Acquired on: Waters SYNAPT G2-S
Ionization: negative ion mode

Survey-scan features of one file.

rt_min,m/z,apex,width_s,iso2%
17.11,222.162,5.4e2,151,-
17.11,207.073,5.2e2,242,-
17.11,299.198,5.0e2,137,-
17.11,981.594,4.7e2,96,-
17.11,265.109,4.6e2,26,-
17.11,216.940,4.5e2,142,-
17.11,243.954,4.4e2,21,-
17.11,281.102,4.3e2,47,-
17.11,299.184,4.3e2,41,-
17.11,269.176,4.2e2,187,-
17.11,282.957,4.2e2,119,-
17.16,249.152,1.0e3,358,-
17.16,979.598,8.2e2,35,-
17.16,186.046,7.7e2,364,-
17.16,197.998,5.4e2,248,-
17.16,383.132,5.3e2,364,-
17.16,309.203,4.9e2,166,-
17.16,327.250,4.8e2,224,-
17.16,473.286,4.5e2,154,-
17.21,992.835,6.1e2,38,-
17.21,239.069,5.0e2,34,-
17.21,911.605,4.2e2,38,-
17.26,315.250,5.2e2,241,-
17.26,390.869,4.3e2,133,-
17.31,960.814,1.1e3,15,-
17.31,269.212,8.9e2,364,-
17.31,293.138,4.5e2,154,-
17.36,204.976,2.0e3,232,-
17.36,987.707,1.8e3,133,-
17.36,1006.850,6.2e2,26,-
17.36,1032.865,5.2e2,26,-
17.36,792.433,4.6e2,142,-
17.36,367.205,4.4e2,163,-
17.36,441.185,4.3e2,294,-
17.36,641.334,4.1e2,61,-
17.44,1059.738,1.3e3,105,-
17.44,974.829,6.6e2,17,-
17.44,100.937,4.1e2,38,-
17.49,295.176,5.9e2,58,-
17.49,426.907,4.4e2,90,-
17.54,1102.782,1.8e3,116,-
17.54,988.843,9.8e2,20,-
17.54,101.945,8.4e2,238,-
17.54,313.234,7.3e2,257,-
17.54,1046.876,4.6e2,24,-
17.59,267.145,7.4e2,344,-
17.59,1060.889,5.5e2,34,-
17.59,517.167,5.2e2,203,-
17.64,1060.740,1.1e3,108,-
17.64,289.140,1.1e3,405,-
17.64,151.049,7.5e2,200,-
17.64,340.933,7.1e2,198,-
17.64,200.865,6.2e2,203,-
17.64,229.148,4.4e2,133,-
17.69,1101.780,2.1e3,110,-
17.69,367.349,5.7e2,134,-
17.69,166.041,4.8e2,235,-
17.69,220.970,4.6e2,197,-
17.74,327.174,6.1e2,18,-
17.74,84.950,4.5e2,133,-
17.79,806.567,8.3e2,44,-
17.79,1062.905,7.8e2,26,-
17.79,121.040,7.8e2,358,-
17.79,286.860,6.4e2,195,-
17.79,1052.877,5.8e2,23,-
17.79,667.471,4.2e2,154,-
17.84,297.241,1.3e3,364,-
17.84,1103.782,1.2e3,116,-
17.84,202.036,8.1e2,219,-
17.84,441.283,6.8e2,283,-
17.84,1104.781,5.4e2,95,-
17.84,313.162,5.2e2,268,-
17.92,295.949,1.2e3,195,-
17.92,156.990,7.6e2,210,-
17.92,1061.739,6.4e2,128,-
17.92,180.121,5.5e2,376,-
17.92,181.008,4.4e2,46,-
17.97,255.923,4.8e2,165,-
17.97,323.102,4.7e2,78,-
17.97,228.165,4.2e2,168,-
17.97,234.154,4.1e2,20,-
18.02,337.198,1.2e3,376,-
18.02,92.939,8.5e2,213,-
18.02,322.208,5.0e2,99,-
18.02,356.152,4.4e2,93,-
18.07,491.318,4.9e2,90,-
18.07,381.363,4.5e2,79,-
18.07,298.127,4.3e2,111,-
18.12,839.418,8.6e2,359,-
18.12,371.233,5.0e2,312,-
18.17,197.161,6.1e2,264,-
18.17,395.377,4.8e2,93,-
18.17,365.142,4.3e2,67,-
18.22,207.145,1.3e3,181,-
18.22,395.304,5.8e2,184,-
18.22,113.937,5.0e2,219,-
18.22,249.035,5.0e2,149,-
18.22,444.873,4.1e2,177,-
18.27,139.017,4.7e3,358,-
18.27,351.129,5.4e2,162,-
18.27,222.845,5.2e2,177,-
18.27,196.972,4.8e2,148,-
18.32,349.196,6.9e2,289,-
18.40,295.225,8.7e2,265,-
18.40,142.990,6.5e2,264,-
18.40,270.209,5.6e2,142,-
18.40,441.236,4.4e2,142,-
18.45,327.183,4.4e2,26,-
18.50,941.564,7.8e2,274,-
18.50,572.400,7.7e2,277,-
18.50,128.939,5.3e2,257,-
18.50,434.845,4.8e2,156,-
18.50,666.016,4.7e2,148,-
18.50,160.924,4.7e2,52,-
18.50,533.357,4.7e2,216,-
18.50,237.081,4.7e2,279,-
18.56,230.903,1.0e3,203,-
18.56,267.197,5.7e2,359,-
18.61,151.049,6.4e2,69,-
18.61,69.008,4.5e2,58,-
18.61,161.902,4.2e2,75,-
18.66,505.311,6.3e2,232,-
18.66,292.953,4.5e2,44,-
18.66,691.492,4.4e2,79,-
18.66,135.905,4.3e2,35,-
18.71,263.166,1.1e3,274,-
18.71,323.103,5.0e2,84,-
18.71,473.288,4.5e2,69,-
18.76,309.203,4.7e2,76,-
18.76,485.327,4.1e2,41,-
18.81,134.905,1.8e3,236,-
18.81,194.089,6.7e2,367,-
18.81,136.901,6.5e2,232,-
18.81,431.169,4.9e2,46,-
18.89,228.907,1.6e3,191,-
18.89,96.971,1.2e3,367,-
18.89,364.868,8.9e2,191,-
18.89,93.046,7.5e2,229,-
18.89,267.124,5.4e2,101,-
18.89,709.513,5.4e2,35,-
18.89,251.167,4.2e2,101,-
18.94,298.885,1.0e3,194,-
18.94,307.153,9.5e2,323,-
18.94,156.904,6.4e2,200,-
18.94,212.916,5.7e2,142,-
18.99,296.887,1.6e3,200,-
18.99,333.129,1.1e3,261,-
18.99,179.079,9.4e2,152,-
18.99,950.594,8.1e2,379,-
18.99,206.999,7.2e2,264,-
18.99,230.991,6.9e2,283,-
18.99,239.068,6.8e2,116,-
18.99,200.865,6.2e2,203,-
18.99,291.077,4.8e2,142,-
18.99,295.184,4.6e2,81,-
19.04,397.213,7.7e2,376,-
19.04,180.998,7.3e2,151,-
19.04,158.901,7.0e2,116,-
19.04,94.937,5.6e2,177,-
19.04,251.131,4.9e2,206,-
19.04,335.182,4.6e2,366,-
19.09,265.148,1.2e4,370,-
19.09,353.192,1.2e3,402,-
19.09,366.865,5.6e2,209,-
19.09,209.087,4.9e2,166,-
19.14,949.593,1.5e3,131,-
19.14,731.475,7.9e2,90,-
19.14,288.857,6.9e2,194,-
19.14,788.916,6.8e2,198,-
19.14,282.958,4.5e2,75,-
19.19,297.018,8.6e2,181,-
19.19,219.107,7.3e2,315,-
19.19,218.879,4.7e2,145,-
19.24,128.046,1.1e3,241,-
19.24,201.947,8.3e2,58,-
19.24,568.807,6.1e2,206,-
19.24,164.903,5.2e2,127,-
19.24,502.826,5.1e2,145,-
19.24,558.779,4.7e2,95,-
19.29,102.968,3.3e3,216,-
19.29,170.952,2.1e3,212,-
19.29,204.946,1.4e3,46,-
19.29,166.107,1.0e3,379,-
19.29,162.901,9.5e2,209,-
19.29,500.828,7.7e2,180,-
19.29,341.102,7.7e2,35,-
19.29,202.946,7.5e2,72,-
19.29,432.848,6.9e2,254,-
19.29,198.948,6.8e2,104,-
19.29,160.901,6.8e2,203,-
19.29,159.903,6.7e2,168,-
19.29,203.947,5.8e2,67,-
19.29,206.948,5.3e2,69,-
19.29,200.946,5.0e2,72,-
19.29,638.784,4.8e2,46,-
19.37,238.934,7.0e3,38,-
19.37,306.916,5.4e3,23,-
19.37,442.877,2.8e3,20,-
19.37,374.896,2.8e3,23,-
19.37,510.857,2.3e3,23,-
19.37,240.932,2.1e3,35,-
19.37,578.836,2.0e3,20,-
19.37,308.913,1.6e3,32,-
19.37,656.842,1.6e3,17,-
19.37,292.985,1.5e3,20,-
19.37,426.908,1.4e3,17,-
19.37,458.849,1.2e3,17,-
19.37,662.786,1.1e3,26,-
19.37,104.965,1.0e3,209,-
19.37,646.814,1.0e3,20,-
19.37,376.894,1.0e3,35,-
19.37,714.795,9.6e2,20,-
19.37,444.874,9.0e2,20,-
19.37,512.853,8.9e2,20,-
19.37,730.766,7.4e2,17,-
19.37,562.867,6.8e2,14,-
19.37,265.952,6.8e2,52,-
19.37,636.788,6.8e2,35,-
19.37,187.947,6.7e2,356,-
19.37,172.949,6.6e2,212,-
19.37,401.912,5.9e2,14,-
19.37,580.834,5.8e2,14,-
19.37,630.847,5.4e2,14,-
19.37,460.846,5.4e2,14,-
19.37,782.772,5.2e2,17,-
19.37,596.805,5.2e2,17,-
19.37,428.945,5.2e2,23,-
19.37,798.744,5.2e2,17,-
19.37,367.898,5.0e2,23,-
19.37,358.928,4.7e2,17,-
19.37,528.826,4.6e2,14,-
19.37,469.889,4.2e2,17,-
19.37,648.814,4.2e2,17,-
19.42,248.962,3.3e4,17,-
19.42,112.997,2.4e4,20,6
19.42,316.944,2.1e4,17,-
19.42,180.980,1.2e4,17,-
19.42,384.924,1.1e4,17,-
19.42,452.905,8.6e3,17,-
19.42,520.884,5.9e3,17,-
19.42,588.863,3.6e3,17,-
19.42,468.876,3.1e3,17,-
19.42,536.856,3.0e3,14,-
19.42,604.835,2.7e3,14,-
19.42,332.916,2.3e3,14,-
19.42,400.897,2.2e3,14,-
19.42,157.021,1.6e3,23,-
19.42,264.935,1.6e3,20,-
19.42,672.814,1.5e3,17,-
19.42,594.807,1.3e3,23,-
19.42,526.829,1.3e3,20,-
19.42,620.809,1.1e3,14,-
19.42,225.003,1.1e3,385,-
19.42,89.036,1.1e3,47,-
19.42,552.830,9.8e2,14,-
19.42,740.793,9.4e2,14,-
19.42,129.986,9.2e2,191,-
19.42,360.966,8.9e2,23,-
19.42,290.947,8.1e2,23,-
19.42,390.871,8.0e2,17,-
19.42,322.891,8.0e2,26,-
19.42,724.821,7.8e2,14,-
19.42,231.935,7.6e2,110,-
19.42,494.888,7.5e2,17,-
19.42,484.850,6.9e2,14,-
19.42,688.789,6.5e2,14,-
19.42,333.932,6.3e2,20,-
19.42,756.766,5.9e2,14,-
19.42,514.866,5.2e2,15,-
19.42,387.103,4.7e2,35,-
19.42,814.714,4.4e2,14,-
19.42,416.873,4.3e2,14,-
19.42,610.780,4.2e2,14,-
19.47,378.907,1.3e3,20,-
19.47,362.931,9.5e2,20,-
19.47,254.917,6.8e2,15,-
19.47,186.937,6.2e2,15,-
19.47,446.887,5.7e2,18,-
19.52,242.946,2.3e3,29,-
19.52,226.970,1.6e3,15,-
19.52,310.927,1.3e3,23,-
19.52,173.039,9.2e2,21,-
19.52,130.994,9.2e2,21,-
19.52,268.955,5.6e2,12,-
19.52,129.051,5.3e2,24,-
19.52,1017.571,4.2e2,18,-
19.52,187.089,4.1e2,18,-
19.57,1063.558,1.0e3,29,36
19.57,160.985,7.0e2,24,-
19.57,241.050,4.1e2,35,-
19.67,164.937,1.3e3,24,-
19.67,180.886,1.1e3,18,-
19.67,962.569,4.8e2,21,-
19.67,216.050,4.6e2,151,-
19.72,157.881,3.1e3,18,-
19.72,178.888,2.2e3,18,-
19.72,260.037,7.7e2,76,-
19.72,736.429,6.8e2,24,-
19.72,187.944,6.7e2,12,-
19.72,805.349,4.1e2,21,-
